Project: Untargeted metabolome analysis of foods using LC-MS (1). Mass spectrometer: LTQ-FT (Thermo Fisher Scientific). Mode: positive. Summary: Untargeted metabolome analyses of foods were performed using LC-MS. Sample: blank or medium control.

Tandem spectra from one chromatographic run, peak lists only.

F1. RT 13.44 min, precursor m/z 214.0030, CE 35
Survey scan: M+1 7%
mz,intensity
172.818,100
157.905,3
195.924,2

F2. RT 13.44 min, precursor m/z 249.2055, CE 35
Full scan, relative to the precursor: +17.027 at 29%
mz,intensity
173.006,100
230.994,27
203.022,14
116.927,8
220.946,7
192.992,5
209.060,4
175.200,2

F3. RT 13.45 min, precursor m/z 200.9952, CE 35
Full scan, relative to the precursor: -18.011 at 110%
mz,intensity
159.922,100
182.937,3

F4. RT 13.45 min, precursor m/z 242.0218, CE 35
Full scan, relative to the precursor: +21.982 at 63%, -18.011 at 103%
mz,intensity
210.045,100
200.953,64
224.228,38
225.197,20
205.139,15
223.073,13
218.967,11
183.847,6
204.147,6
133.133,6
168.971,6
153.863,6
171.149,4
170.021,4

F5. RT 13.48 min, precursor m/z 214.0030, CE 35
mz,intensity
172.864,100

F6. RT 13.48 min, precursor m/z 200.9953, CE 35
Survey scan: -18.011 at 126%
mz,intensity
159.931,100
182.973,4

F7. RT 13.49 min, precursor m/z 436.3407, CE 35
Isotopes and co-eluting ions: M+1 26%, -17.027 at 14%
mz,intensity
391.092,100
377.694,8
278.765,6
405.767,6
429.391,4
417.884,3
260.800,3
392.667,3
418.775,2

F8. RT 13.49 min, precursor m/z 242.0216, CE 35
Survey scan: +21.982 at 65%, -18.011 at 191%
mz,intensity
210.100,100
201.066,24
224.169,21
196.122,10
199.249,9
221.988,9
184.953,8
200.145,8
197.171,7
123.087,6
134.945,6
205.843,6
219.141,5
221.256,5

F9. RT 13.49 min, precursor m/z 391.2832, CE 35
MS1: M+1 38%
mz,intensity
148.940,100
280.039,63
150.140,50
259.737,48
167.803,46
167.075,44
373.888,43
289.995,32
185.043,31
313.368,27
350.854,27
278.758,19
260.885,14
382.906,14

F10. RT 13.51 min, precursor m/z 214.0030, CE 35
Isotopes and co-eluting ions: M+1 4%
mz,intensity
172.931,100

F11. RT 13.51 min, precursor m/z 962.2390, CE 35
mz,intensity
845.162,100
332.433,35

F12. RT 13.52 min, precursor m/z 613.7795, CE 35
mz,intensity
595.427,100
576.889,39
570.227,36
594.062,30
160.819,28
536.269,24
495.463,24
244.939,13

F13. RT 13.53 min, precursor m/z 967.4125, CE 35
mz,intensity
886.125,100
787.316,31

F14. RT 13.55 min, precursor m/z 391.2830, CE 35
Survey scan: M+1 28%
mz,intensity
148.992,100
280.031,47
149.955,45
278.870,37
260.983,27
371.958,14
166.973,14
345.882,12
347.128,10
193.096,9
302.875,9
356.212,6
322.984,6
283.743,5

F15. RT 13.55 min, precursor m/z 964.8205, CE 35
mz,intensity
846.722,100
941.020,74
618.972,21

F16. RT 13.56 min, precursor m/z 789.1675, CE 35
mz,intensity
783.760,100
786.249,62
771.462,30
773.966,9

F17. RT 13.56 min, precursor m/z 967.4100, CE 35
mz,intensity
899.598,100
940.413,53
779.375,20

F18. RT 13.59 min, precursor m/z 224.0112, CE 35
mz,intensity
182.871,100
207.085,33
206.016,9
195.940,4
208.166,4
177.959,4
192.010,2
177.001,2

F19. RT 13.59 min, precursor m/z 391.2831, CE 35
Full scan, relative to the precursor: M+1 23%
mz,intensity
149.036,100
150.098,61
279.013,43
167.825,11
166.865,10
280.098,10
345.920,7
350.829,4

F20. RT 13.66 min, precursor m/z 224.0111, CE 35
mz,intensity
182.867,100
207.162,16
179.959,6
205.209,4
178.099,4

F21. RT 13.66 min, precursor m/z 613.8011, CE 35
mz,intensity
602.297,100
592.644,25
411.512,14
587.661,10

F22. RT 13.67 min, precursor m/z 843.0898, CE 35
mz,intensity
815.715,100
811.671,77
755.358,44
824.577,30
825.231,13

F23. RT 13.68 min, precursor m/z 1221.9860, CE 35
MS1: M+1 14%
mz,intensity
1089.986,100
990.139,54
1091.128,19
978.155,19
878.138,14
991.047,11
890.151,9
979.106,9
1108.325,6
858.099,6
758.061,5
1201.970,4
1070.081,3
766.058,3

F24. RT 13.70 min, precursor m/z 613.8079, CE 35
mz,intensity
549.110,100
521.137,57
570.629,55
359.255,38
568.324,24

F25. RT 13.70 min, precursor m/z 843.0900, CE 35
mz,intensity
796.191,100

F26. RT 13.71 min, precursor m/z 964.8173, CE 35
mz,intensity
509.541,100
945.278,64

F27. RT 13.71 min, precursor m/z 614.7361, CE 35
mz,intensity
357.170,100
598.588,93
592.142,38
551.263,36
359.188,30
570.293,28
572.838,22
555.895,20
595.260,19
607.696,15
553.067,15

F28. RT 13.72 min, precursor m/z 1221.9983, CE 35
mz,intensity
1090.058,100
990.081,57
890.015,31
977.961,31
1091.146,27
877.797,23
878.434,12
766.043,11
747.147,7
778.242,7
958.943,7
859.070,5
1161.531,4
853.510,4

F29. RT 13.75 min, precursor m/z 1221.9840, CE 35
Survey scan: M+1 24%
mz,intensity
1090.032,100
990.116,61
1091.131,39
877.977,34
890.324,15
978.053,11
950.363,8
565.758,7
645.897,6
1070.112,5
957.891,3
972.764,2

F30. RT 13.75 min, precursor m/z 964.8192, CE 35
mz,intensity
937.669,100
383.450,71
701.597,61
455.008,39

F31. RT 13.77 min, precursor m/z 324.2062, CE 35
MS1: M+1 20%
mz,intensity
268.161,100
211.992,3

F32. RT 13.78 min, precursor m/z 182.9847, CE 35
mz,intensity
141.822,100

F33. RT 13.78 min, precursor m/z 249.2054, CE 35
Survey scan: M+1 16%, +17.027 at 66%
mz,intensity
173.009,100
116.945,16
175.012,12
231.060,12
203.137,10
208.905,5
234.071,4
207.760,3
205.124,2
122.910,2

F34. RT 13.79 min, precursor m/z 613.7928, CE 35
mz,intensity
611.260,100
603.692,80
522.066,80
551.328,76
555.906,58
569.403,45
278.256,33
567.850,33
355.295,15

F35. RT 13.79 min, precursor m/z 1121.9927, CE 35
mz,intensity
990.092,100
890.043,33
1090.150,13
766.565,12
891.158,12
758.187,10
878.014,10
778.021,7
991.528,6
990.901,5
970.089,4
878.759,3
765.868,3
791.297,3

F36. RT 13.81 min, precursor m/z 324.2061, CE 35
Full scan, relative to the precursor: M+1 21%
mz,intensity
268.160,100
212.054,3

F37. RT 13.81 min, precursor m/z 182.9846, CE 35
mz,intensity
141.838,100
159.736,2

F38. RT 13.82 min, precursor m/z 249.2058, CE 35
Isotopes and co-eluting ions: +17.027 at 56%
mz,intensity
172.874,100
115.021,16
230.968,13
174.938,11
100.937,5
193.023,4
203.033,4
208.087,4
205.199,3
220.818,3

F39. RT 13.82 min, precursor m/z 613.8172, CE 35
mz,intensity
523.915,100
556.165,98
605.438,83
596.073,41
570.948,36
596.973,34
268.111,23
595.189,18
246.721,10

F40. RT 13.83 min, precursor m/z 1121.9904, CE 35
mz,intensity
990.077,100
890.063,20
990.982,19
891.397,15
778.149,12
666.326,11
879.110,10
878.118,9
454.135,7
779.226,6
790.407,5
970.365,5
390.782,4
766.959,3

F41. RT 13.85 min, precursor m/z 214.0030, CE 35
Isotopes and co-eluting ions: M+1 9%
mz,intensity
172.862,100

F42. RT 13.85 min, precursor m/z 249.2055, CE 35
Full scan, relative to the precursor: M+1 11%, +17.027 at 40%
mz,intensity
172.903,100
100.881,10
231.025,8
175.009,7
193.020,4
203.088,4
207.844,4
239.947,2

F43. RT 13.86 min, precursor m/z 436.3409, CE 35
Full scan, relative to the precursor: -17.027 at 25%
mz,intensity
391.134,100
390.474,5
429.880,5
363.795,5
394.772,4
293.037,3
406.073,3
278.962,2
425.752,2

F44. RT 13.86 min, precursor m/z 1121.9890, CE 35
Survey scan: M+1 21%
mz,intensity
990.126,100
778.272,37
878.185,35
890.308,29
991.127,12
340.863,7
879.166,6
666.184,6
765.955,6
1015.746,6
779.352,5
655.954,4
452.300,3
351.175,3

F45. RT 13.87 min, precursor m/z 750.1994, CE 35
mz,intensity
731.411,100
732.021,72
733.336,17

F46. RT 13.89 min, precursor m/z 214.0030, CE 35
mz,intensity
172.907,100

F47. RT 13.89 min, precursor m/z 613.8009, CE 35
mz,intensity
590.439,100
595.084,83
605.171,61
483.123,55
572.608,41
527.107,29
571.076,24

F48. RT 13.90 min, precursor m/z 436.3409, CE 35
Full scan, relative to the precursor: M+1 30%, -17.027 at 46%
mz,intensity
390.991,100
418.175,6
278.983,4
148.817,3

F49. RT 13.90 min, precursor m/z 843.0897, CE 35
mz,intensity
330.149,100
537.282,79
807.670,46
528.522,43
699.421,14
743.628,11

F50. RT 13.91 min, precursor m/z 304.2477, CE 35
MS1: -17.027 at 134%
mz,intensity
286.873,100
262.799,81
263.779,28
258.984,24
286.062,14
280.852,13
199.052,13
283.292,11
288.841,8
271.715,7
281.703,6
258.033,5
190.867,5
295.013,3

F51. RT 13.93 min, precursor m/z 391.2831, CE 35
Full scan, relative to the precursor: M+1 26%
mz,intensity
280.020,100
149.028,90
279.021,86
149.985,69
166.939,60
350.867,23
375.321,12
356.752,12
167.904,9
328.939,7
145.054,7
371.928,6
364.240,6
260.748,4

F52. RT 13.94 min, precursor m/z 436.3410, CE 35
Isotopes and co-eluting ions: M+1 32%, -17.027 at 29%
mz,intensity
390.971,100
419.001,6
394.849,5
418.313,4
412.204,2

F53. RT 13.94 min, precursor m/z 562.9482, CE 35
mz,intensity
541.885,100
486.217,30
545.118,22
546.116,19
508.052,12
518.743,11
439.728,7
447.182,6

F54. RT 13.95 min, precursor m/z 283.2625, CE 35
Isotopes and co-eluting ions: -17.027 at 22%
mz,intensity
265.196,100
247.191,40
266.148,11
149.124,11
241.141,11
163.067,10
213.238,8
242.059,8
225.287,6
165.015,6
120.910,6
239.258,5
133.015,4
255.311,4

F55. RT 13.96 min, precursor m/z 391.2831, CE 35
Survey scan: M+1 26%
mz,intensity
280.044,100
149.013,98
278.934,57
149.988,51
167.020,40
260.882,19
167.895,13
350.997,10
366.693,8
346.229,7
121.006,6
363.174,6
302.847,5
311.320,4

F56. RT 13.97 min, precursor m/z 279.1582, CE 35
mz,intensity
204.801,100
149.058,15
166.944,10
237.851,5
261.067,5
232.958,2
230.113,2

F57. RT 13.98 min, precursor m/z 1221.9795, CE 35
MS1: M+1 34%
mz,intensity
1090.109,100
990.135,29
978.142,27
890.023,16
878.171,14
766.317,9
991.133,9
778.256,8
866.668,8
666.193,7
1115.293,7
955.905,6
1091.003,6
1029.506,5

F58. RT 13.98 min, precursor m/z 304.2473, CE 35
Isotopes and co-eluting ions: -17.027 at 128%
mz,intensity
262.863,100
286.864,97
263.935,44
285.958,28
258.883,20
281.091,12
199.215,11
283.349,9
219.016,8
210.013,8
197.993,7
244.151,7
257.930,4
222.910,4

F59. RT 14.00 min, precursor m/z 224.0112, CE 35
mz,intensity
182.976,100
207.101,37
178.090,5
200.940,3
204.136,3
192.016,3
208.200,2

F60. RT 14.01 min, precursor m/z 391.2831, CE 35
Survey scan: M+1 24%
mz,intensity
280.028,100
148.904,97
167.088,73
149.945,43
278.926,26
167.906,14
347.053,10
311.200,8
382.889,5
375.059,4
374.253,4
259.169,3
359.916,3
351.073,3

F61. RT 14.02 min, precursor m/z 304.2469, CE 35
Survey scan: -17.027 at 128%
mz,intensity
286.778,100
262.704,39
263.876,21
224.993,5
268.223,4
169.989,4
147.044,3
259.924,3
272.211,2

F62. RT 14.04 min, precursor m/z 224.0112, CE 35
mz,intensity
182.911,100
207.108,22
200.787,12
193.005,10
207.905,5
178.106,4
203.057,3
167.847,2
152.001,2

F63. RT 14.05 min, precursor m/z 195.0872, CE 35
mz,intensity
137.972,100
177.111,10
151.048,5
132.915,5
153.966,4
88.930,3

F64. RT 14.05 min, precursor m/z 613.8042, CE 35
mz,intensity
596.854,100
479.396,62
569.454,60
470.034,57
357.034,48
597.818,44
579.025,37
356.322,35
595.929,34
549.775,20
267.009,18

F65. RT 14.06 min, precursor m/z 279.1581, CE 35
mz,intensity
204.805,100
148.985,22
166.870,10
261.125,9
233.107,2

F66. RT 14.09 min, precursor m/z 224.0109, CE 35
mz,intensity
182.937,100
207.068,25
208.090,6
206.079,6
200.893,5
180.043,3
167.921,3

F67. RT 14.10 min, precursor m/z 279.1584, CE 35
mz,intensity
204.828,100
149.043,18
166.959,6
203.914,5
161.211,2
246.907,2

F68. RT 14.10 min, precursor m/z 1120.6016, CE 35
mz,intensity
865.619,100
890.396,87
767.076,53
899.213,53
654.333,27
990.395,27
1076.442,20
778.172,16

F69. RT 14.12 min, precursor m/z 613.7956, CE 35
mz,intensity
521.146,100
584.467,88
605.759,65
595.952,63
599.192,59

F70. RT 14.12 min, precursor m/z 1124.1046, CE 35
mz,intensity
881.342,100
770.406,43
319.308,39
991.023,32
1077.791,28

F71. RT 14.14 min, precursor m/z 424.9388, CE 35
mz,intensity
403.243,100
393.216,49
404.913,47
384.196,45
383.278,30
388.990,27
313.209,26
415.924,20
407.271,16
351.133,15
263.220,12
144.862,11

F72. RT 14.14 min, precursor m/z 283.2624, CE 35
mz,intensity
265.228,100
242.043,13
176.985,11
241.264,11
184.814,10
191.230,10
274.053,10
135.094,7
280.281,6
255.045,6
109.054,4
213.172,4
258.786,4
92.981,3

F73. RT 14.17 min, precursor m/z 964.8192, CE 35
mz,intensity
947.118,100
938.478,90

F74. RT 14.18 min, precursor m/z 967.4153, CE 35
mz,intensity
950.361,100
958.522,65
635.391,30

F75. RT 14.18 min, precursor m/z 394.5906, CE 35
mz,intensity
377.037,100
339.014,32
296.152,29
352.177,28
159.082,28
376.056,24
353.224,24
359.373,18
154.089,16
240.064,15
349.161,15
182.076,15
365.020,12
366.310,8

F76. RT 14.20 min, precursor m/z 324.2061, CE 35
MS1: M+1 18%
mz,intensity
268.119,100
212.114,3

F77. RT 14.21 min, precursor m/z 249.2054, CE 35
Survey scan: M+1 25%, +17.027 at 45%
mz,intensity
172.994,100
114.881,27
116.947,11
230.962,11
174.827,9
100.897,7
190.992,6
164.986,3
209.014,3
193.149,3
202.894,3
160.139,2
207.823,2

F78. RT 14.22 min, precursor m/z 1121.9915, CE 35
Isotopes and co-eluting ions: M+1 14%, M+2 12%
mz,intensity
990.050,100
889.944,51
991.097,27
878.039,23
777.978,21
767.122,18
790.086,11
970.364,9
1113.685,8
766.159,7
799.262,6
460.158,5
667.282,4
779.432,4

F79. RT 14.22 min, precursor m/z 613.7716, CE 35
mz,intensity
587.075,100
605.261,98
610.533,89
595.672,54
568.984,50
247.074,36

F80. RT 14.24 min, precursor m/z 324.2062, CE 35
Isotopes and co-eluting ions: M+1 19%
mz,intensity
268.160,100

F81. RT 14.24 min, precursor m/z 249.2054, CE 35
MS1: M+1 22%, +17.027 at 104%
mz,intensity
172.983,100
114.916,25
116.882,13
231.005,10
101.021,5
192.997,3
220.979,3
190.999,3

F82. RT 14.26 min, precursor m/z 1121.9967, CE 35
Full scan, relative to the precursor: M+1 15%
mz,intensity
990.085,100
890.119,32
1121.996,24
878.075,17
991.143,9
777.990,9
779.186,7
665.932,3
799.872,3
646.181,3
554.345,3
758.988,2
647.347,2
1102.106,2

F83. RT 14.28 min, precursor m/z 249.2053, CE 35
mz,intensity
173.000,100
174.972,13
116.936,11
230.875,9
100.918,6
193.058,4
203.007,4
221.074,4
217.075,2

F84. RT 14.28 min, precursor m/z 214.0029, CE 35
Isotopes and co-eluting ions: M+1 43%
mz,intensity
172.883,100
196.012,12
157.932,3

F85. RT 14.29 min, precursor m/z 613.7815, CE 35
mz,intensity
533.332,100
596.128,86
360.727,40
539.577,28

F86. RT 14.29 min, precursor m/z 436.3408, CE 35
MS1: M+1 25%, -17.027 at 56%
mz,intensity
391.014,100
418.123,7
149.045,4
395.292,4
257.065,2

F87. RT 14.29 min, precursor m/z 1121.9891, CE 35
mz,intensity
990.136,100
890.177,35
991.205,24
878.097,20
891.006,13
777.849,11
766.254,10
679.270,8
858.923,7
746.313,6
970.229,6
891.686,6
555.596,4
779.158,4

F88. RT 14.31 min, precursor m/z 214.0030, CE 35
mz,intensity
172.830,100
196.032,14
176.958,5
164.062,4
158.175,3

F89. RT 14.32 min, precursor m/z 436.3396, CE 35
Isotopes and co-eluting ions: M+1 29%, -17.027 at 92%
mz,intensity
391.026,100
279.024,3
417.366,2

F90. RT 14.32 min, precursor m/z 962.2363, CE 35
mz,intensity
943.452,100
946.345,67
880.973,63
489.055,49
655.570,46
944.498,25

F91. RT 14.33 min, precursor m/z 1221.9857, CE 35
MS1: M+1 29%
mz,intensity
1090.133,100
990.227,78
878.085,51
977.914,33
890.181,26
1091.255,26
878.954,15
870.049,7
777.921,7
766.738,7
970.443,6
958.406,6
1078.374,5
990.907,4
